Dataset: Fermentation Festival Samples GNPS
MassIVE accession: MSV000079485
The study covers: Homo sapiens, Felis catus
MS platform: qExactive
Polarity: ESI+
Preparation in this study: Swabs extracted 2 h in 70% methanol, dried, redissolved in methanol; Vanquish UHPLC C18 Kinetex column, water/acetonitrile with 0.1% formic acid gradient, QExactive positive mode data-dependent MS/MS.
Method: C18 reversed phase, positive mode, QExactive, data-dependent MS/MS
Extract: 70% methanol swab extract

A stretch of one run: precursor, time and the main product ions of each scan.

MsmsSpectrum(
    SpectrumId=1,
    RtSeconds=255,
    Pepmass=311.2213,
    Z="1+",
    mzs=[105.0702, 107.0858, 109.0650, 109.1014, 111.0806, 121.1013, 123.0804, 123.1168, 125.0962, 131.0855, 133.1012, 135.1166, 137.0596, 137.0959, 147.1170, 149.0960, 163.1114, 229.1942, 257.1891, 275.1999, 293.2101, 311.2183],
    intensities=[23, 42, 26, 39, 29, 43, 26, 51, 55, 26, 30, 26, 56, 24, 24, 40, 49, 23, 24, 100, 94, 27]
)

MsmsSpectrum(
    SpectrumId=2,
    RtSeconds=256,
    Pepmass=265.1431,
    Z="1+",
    mzs=[105.0701, 107.0859, 109.0650, 109.1015, 119.0860, 121.0649, 121.1016, 123.0802, 123.1168, 125.0963, 135.0805, 135.1167, 145.1015, 147.0803, 149.0962, 165.0909, 187.1113, 205.1215, 219.1741, 247.1320, 247.1694, 265.1414],
    intensities=[22, 38, 21, 31, 29, 16, 30, 20, 16, 16, 100, 23, 26, 19, 30, 28, 39, 39, 17, 52, 17, 53]
)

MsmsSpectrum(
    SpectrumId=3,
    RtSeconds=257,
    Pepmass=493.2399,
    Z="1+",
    mzs=[107.0860, 125.0961, 189.1120, 211.0940, 227.1271, 245.1371, 249.1094, 267.1195, 305.1356, 493.2364],
    intensities=[2, 4, 3, 3, 3, 3, 65, 4, 30, 100]
)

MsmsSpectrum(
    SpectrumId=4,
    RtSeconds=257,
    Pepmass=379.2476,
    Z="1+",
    mzs=[105.0703, 107.0858, 109.0651, 109.1015, 119.0857, 121.1009, 123.0804, 125.0600, 125.0961, 127.1119, 133.1012, 135.0800, 135.1168, 147.1165, 149.0962, 163.1118, 165.0904, 183.1378, 191.1071, 209.1169, 361.2356, 379.2463],
    intensities=[11, 20, 11, 12, 17, 16, 17, 15, 25, 15, 12, 15, 11, 13, 14, 16, 12, 11, 16, 100, 10, 66]
)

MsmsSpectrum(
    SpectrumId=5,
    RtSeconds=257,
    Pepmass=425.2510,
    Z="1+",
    mzs=[107.0858, 109.0651, 109.1012, 111.0809, 121.1014, 123.0806, 125.0962, 127.0753, 127.1120, 133.1012, 135.0803, 135.1167, 137.0959, 145.1011, 147.1164, 149.0960, 149.1324, 153.0911, 159.1164, 163.1113, 165.0909, 425.2515],
    intensities=[23, 24, 20, 20, 21, 19, 27, 15, 22, 16, 22, 14, 15, 14, 13, 17, 14, 16, 14, 15, 13, 100]
)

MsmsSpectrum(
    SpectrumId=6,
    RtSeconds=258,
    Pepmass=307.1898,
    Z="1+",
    mzs=[105.0701, 107.0858, 109.1015, 123.0806, 125.0961, 135.0804, 137.0959, 149.0959, 151.0754, 153.0910, 163.0751, 163.1114, 165.0909, 171.1014, 175.1113, 191.1064, 205.1221, 243.1742, 261.1845, 271.1688, 289.1795, 307.1884],
    intensities=[10, 26, 23, 19, 17, 22, 9, 11, 10, 11, 70, 10, 13, 19, 12, 39, 100, 23, 26, 14, 81, 38]
)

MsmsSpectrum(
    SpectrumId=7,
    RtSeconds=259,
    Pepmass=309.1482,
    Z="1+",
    mzs=[105.0702, 107.0494, 113.0599, 133.0648, 137.0596, 147.0440, 147.0802, 161.0594, 162.0674, 163.0752, 165.0908, 185.0960, 193.1222, 229.0857, 235.0751, 245.1895, 249.1268, 255.1012, 267.1011, 277.1219, 291.1946, 309.1481],
    intensities=[26, 65, 23, 76, 91, 27, 39, 60, 100, 26, 25, 33, 33, 33, 89, 22, 27, 31, 47, 30, 48, 56]
)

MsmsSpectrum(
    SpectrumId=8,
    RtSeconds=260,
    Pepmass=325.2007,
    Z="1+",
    mzs=[105.0700, 107.0858, 109.1015, 111.0809, 119.0856, 123.0806, 125.0961, 135.0805, 137.0958, 149.0962, 151.0754, 151.1113, 153.0908, 165.0909, 191.1064, 207.1016, 209.1165, 243.1741, 261.1843, 271.1698, 289.1798, 307.1909],
    intensities=[27, 35, 25, 20, 20, 62, 29, 23, 32, 20, 38, 32, 21, 42, 100, 22, 63, 21, 36, 24, 85, 34]
)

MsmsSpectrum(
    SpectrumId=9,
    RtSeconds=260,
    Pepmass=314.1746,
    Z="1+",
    mzs=[121.1015, 125.0596, 125.0961, 199.0752, 211.0748, 223.0751, 237.0906, 251.1060, 261.1268, 261.1847, 278.2188, 279.1375, 279.1951, 297.1480],
    intensities=[4, 5, 5, 7, 10, 9, 34, 5, 5, 3, 4, 58, 4, 100]
)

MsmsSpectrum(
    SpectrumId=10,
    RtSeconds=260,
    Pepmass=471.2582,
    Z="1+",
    mzs=[107.0858, 109.1015, 119.0856, 121.1011, 125.0961, 135.0804, 135.1168, 145.1013, 153.0911, 163.1115, 171.1019, 181.1222, 189.1119, 209.1169, 227.1274, 245.1378, 283.1531, 453.2458],
    intensities=[7, 4, 3, 4, 19, 3, 14, 7, 3, 30, 6, 8, 20, 3, 100, 21, 3, 4]
)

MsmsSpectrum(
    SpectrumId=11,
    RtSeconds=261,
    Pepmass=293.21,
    mzs=[105.0702, 107.0858, 109.1014, 119.0856, 121.1012, 123.0806, 125.0961, 131.0855, 133.1011, 137.0961, 145.1010, 147.1169, 149.0959, 151.1116, 159.1165, 163.1115, 177.1274, 191.1427, 223.1325, 257.1897, 275.2002, 293.2104],
    intensities=[30, 42, 32, 32, 25, 22, 32, 27, 32, 45, 31, 31, 66, 60, 25, 50, 27, 25, 45, 26, 100, 96]
)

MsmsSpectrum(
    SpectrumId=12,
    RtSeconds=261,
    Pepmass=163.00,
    mzs=[105.0338, 116.9663, 139.9820],
    intensities=[32, 26, 100]
)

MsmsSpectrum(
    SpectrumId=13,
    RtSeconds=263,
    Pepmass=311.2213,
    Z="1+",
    mzs=[107.0858, 109.1015, 119.0857, 121.1012, 123.0805, 125.0962, 127.1118, 131.0857, 133.1014, 135.1168, 147.1169, 149.0960, 155.1065, 163.1117, 165.1272, 167.1067, 209.1171, 237.1119, 257.1891, 275.2003, 293.2104, 311.2189],
    intensities=[39, 70, 21, 43, 22, 41, 100, 21, 29, 26, 27, 41, 60, 36, 43, 20, 99, 73, 21, 83, 74, 22]
)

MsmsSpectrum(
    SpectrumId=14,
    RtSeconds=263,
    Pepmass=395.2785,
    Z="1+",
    mzs=[105.0700, 107.0859, 109.0650, 109.1015, 119.0856, 121.1011, 123.0805, 125.0962, 127.1119, 133.1012, 135.0804, 149.0961, 151.1119, 155.1063, 163.1116, 165.1274, 189.1273, 193.1590, 207.1374, 209.1170, 221.1518, 249.1458],
    intensities=[19, 28, 23, 25, 22, 23, 20, 100, 36, 21, 19, 25, 21, 26, 18, 27, 29, 20, 18, 18, 20, 21]
)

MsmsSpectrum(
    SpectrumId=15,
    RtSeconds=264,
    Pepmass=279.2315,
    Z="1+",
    mzs=[107.0858, 109.1014, 113.0963, 119.0856, 121.1012, 123.1169, 131.0855, 133.1011, 135.1167, 137.1324, 147.1167, 149.0231, 149.0959, 149.1323, 151.1478, 159.1167, 163.1116, 173.1323, 177.1274, 243.2102, 261.2209, 279.2313],
    intensities=[40, 100, 25, 18, 48, 49, 21, 31, 44, 36, 26, 35, 16, 31, 15, 18, 16, 27, 14, 18, 24, 73]
)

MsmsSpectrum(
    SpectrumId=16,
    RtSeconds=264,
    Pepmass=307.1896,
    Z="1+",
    mzs=[107.0492, 107.0858, 109.0649, 109.1015, 117.0701, 119.0855, 121.0649, 125.0961, 131.0856, 135.0804, 153.0911, 159.0803, 163.0753, 163.1112, 177.0909, 191.1065, 215.1431, 233.1530, 243.1741, 271.1690, 289.1793, 307.1883],
    intensities=[11, 24, 11, 20, 12, 15, 12, 29, 11, 30, 12, 51, 21, 13, 18, 11, 13, 22, 16, 31, 100, 78]
)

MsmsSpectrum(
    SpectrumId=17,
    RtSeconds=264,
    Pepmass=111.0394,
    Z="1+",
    mzs=[111.0441, 111.0806, 111.1171],
    intensities=[44, 100, 3]
)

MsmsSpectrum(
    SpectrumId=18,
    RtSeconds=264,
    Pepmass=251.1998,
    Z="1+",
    mzs=[105.0701, 107.0857, 109.0648, 109.1015, 119.0856, 121.1014, 123.0807, 123.1167, 125.0962, 127.1120, 133.1013, 135.0806, 135.1171, 147.1170, 149.0958, 165.0907, 165.1273, 205.1586, 209.1166, 233.1524, 233.1893, 251.2013],
    intensities=[37, 100, 42, 81, 40, 94, 47, 48, 51, 44, 40, 48, 63, 43, 35, 67, 34, 61, 70, 50, 41, 65]
)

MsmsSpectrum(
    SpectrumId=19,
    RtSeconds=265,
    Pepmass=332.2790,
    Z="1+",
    mzs=[107.0858, 109.1014, 113.0962, 121.1012, 123.1168, 125.0960, 127.1118, 133.1012, 135.1167, 137.1322, 139.1119, 149.1323, 153.1271, 155.1068, 161.1324, 173.1171, 173.1323, 189.1120, 233.2256, 243.2105, 261.2208, 279.2312],
    intensities=[21, 50, 65, 22, 19, 22, 10, 35, 32, 15, 10, 20, 19, 10, 11, 14, 9, 12, 10, 14, 28, 100]
)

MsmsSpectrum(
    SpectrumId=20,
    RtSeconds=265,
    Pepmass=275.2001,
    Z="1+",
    mzs=[105.0700, 107.0493, 107.0857, 109.1013, 119.0857, 121.1013, 131.0853, 133.1010, 135.0803, 137.0959, 145.1010, 147.1165, 149.0959, 159.1166, 161.1325, 163.1113, 173.1319, 187.1117, 211.2052, 229.1941, 257.1894, 275.1999],
    intensities=[24, 18, 17, 17, 21, 12, 10, 29, 6, 6, 12, 27, 27, 10, 11, 9, 9, 6, 17, 7, 15, 100]
)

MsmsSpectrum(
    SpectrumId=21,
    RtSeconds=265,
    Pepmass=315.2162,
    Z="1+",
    mzs=[107.0857, 109.1014, 113.0962, 121.1012, 123.1168, 125.0962, 133.1009, 135.1167, 139.0750, 139.1115, 149.0594, 149.0958, 149.1323, 167.1063, 189.1114, 205.1949, 215.1785, 233.1897, 251.2002, 279.1950, 279.2306, 297.2064],
    intensities=[42, 92, 27, 100, 32, 48, 25, 42, 25, 59, 41, 24, 29, 24, 23, 31, 25, 62, 67, 55, 26, 25]
)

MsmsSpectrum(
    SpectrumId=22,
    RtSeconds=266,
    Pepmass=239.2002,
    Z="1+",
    mzs=[105.0338, 105.0700, 107.0858, 109.1014, 111.1170, 119.0856, 121.1013, 123.0805, 123.1168, 133.1011, 135.1166, 137.0960, 137.1323, 147.1166, 161.1320, 163.0750, 175.1481, 193.1948, 203.1792, 211.2054, 221.1550, 221.1896],
    intensities=[8, 7, 10, 43, 9, 13, 12, 14, 19, 18, 7, 10, 10, 14, 6, 6, 5, 6, 29, 100, 5, 12]
)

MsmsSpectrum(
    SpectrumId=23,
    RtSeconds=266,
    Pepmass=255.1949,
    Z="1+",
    mzs=[107.0858, 109.1013, 111.0805, 113.0963, 121.1014, 125.0961, 133.1011, 135.0802, 135.1167, 137.0961, 143.1067, 145.1008, 149.1323, 153.0909, 155.1431, 177.1633, 191.1792, 195.1373, 195.1741, 201.1638, 219.1744, 237.1846],
    intensities=[100, 31, 14, 45, 40, 99, 9, 9, 24, 10, 23, 9, 9, 10, 13, 10, 14, 14, 29, 13, 11, 21]
)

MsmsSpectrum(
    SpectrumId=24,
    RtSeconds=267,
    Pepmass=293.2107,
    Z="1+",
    mzs=[105.0701, 107.0494, 107.0858, 109.1014, 119.0856, 121.1014, 125.0964, 131.0854, 133.1012, 137.0958, 145.1013, 147.1164, 149.0959, 151.1117, 159.1168, 163.1114, 175.1113, 177.1276, 223.1330, 257.1893, 275.2001, 293.2100],
    intensities=[31, 42, 60, 29, 34, 34, 25, 26, 41, 30, 20, 37, 77, 69, 22, 33, 18, 17, 20, 22, 100, 44]
)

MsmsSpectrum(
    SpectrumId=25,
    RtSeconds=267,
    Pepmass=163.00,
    mzs=[105.0337, 116.9663, 139.9820],
    intensities=[41, 28, 100]
)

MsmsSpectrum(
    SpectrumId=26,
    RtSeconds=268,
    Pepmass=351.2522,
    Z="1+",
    mzs=[105.0702, 107.0858, 109.1014, 119.0856, 121.1012, 125.0961, 133.1011, 135.1167, 145.1009, 147.1166, 149.1323, 151.1116, 159.1167, 161.1322, 171.1165, 175.1480, 179.1431, 231.2104, 241.1946, 259.2051, 277.2159, 351.2525],
    intensities=[74, 97, 71, 98, 71, 35, 75, 74, 34, 98, 56, 66, 34, 98, 37, 53, 34, 34, 42, 88, 100, 78]
)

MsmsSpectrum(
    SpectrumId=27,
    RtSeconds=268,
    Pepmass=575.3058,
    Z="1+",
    mzs=[111.0806, 125.0961, 139.0752, 143.0701, 153.0907, 157.0857, 171.1012, 175.0963, 189.1119, 199.0962, 213.1118, 227.1274, 231.1220, 245.1378, 351.1796, 365.1950, 369.1904, 383.2056, 387.2007, 397.2211, 401.2166, 521.2734],
    intensities=[18, 38, 20, 12, 15, 28, 17, 47, 55, 11, 79, 100, 16, 19, 10, 11, 17, 25, 19, 7, 20, 8]
)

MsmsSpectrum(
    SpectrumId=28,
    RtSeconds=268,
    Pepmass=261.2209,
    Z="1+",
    mzs=[107.0859, 109.1014, 119.0857, 121.1012, 131.0854, 133.1011, 135.1167, 145.1009, 147.1166, 149.0231, 149.1324, 151.1114, 159.1167, 161.1323, 163.1115, 173.1323, 175.1479, 177.1272, 187.1479, 191.1428, 243.2102, 261.2209],
    intensities=[9, 11, 6, 18, 8, 10, 16, 9, 15, 8, 11, 9, 9, 13, 49, 9, 13, 11, 7, 9, 42, 100]
)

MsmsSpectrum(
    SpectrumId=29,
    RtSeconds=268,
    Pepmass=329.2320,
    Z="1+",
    mzs=[107.0859, 109.1014, 121.1011, 123.0805, 123.1168, 125.0961, 127.1115, 133.1012, 135.1167, 137.0959, 139.1116, 147.1168, 155.1064, 163.1118, 167.1063, 173.1321, 177.1273, 229.1950, 247.2050, 265.2157, 275.1998, 293.2108],
    intensities=[8, 22, 11, 7, 17, 9, 5, 5, 8, 6, 7, 5, 8, 6, 8, 6, 5, 8, 17, 100, 13, 29]
)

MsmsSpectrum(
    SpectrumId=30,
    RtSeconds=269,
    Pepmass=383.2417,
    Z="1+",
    mzs=[107.0857, 109.1014, 111.0805, 119.0856, 121.1010, 125.0962, 133.1008, 135.0803, 135.1167, 137.0960, 145.1008, 163.1116, 165.0911, 171.1166, 173.0961, 179.1067, 189.1273, 207.1376, 245.1897, 273.1847, 291.1949, 365.2325],
    intensities=[29, 54, 22, 27, 17, 33, 17, 20, 20, 65, 26, 59, 40, 19, 17, 28, 28, 100, 43, 36, 85, 21]
)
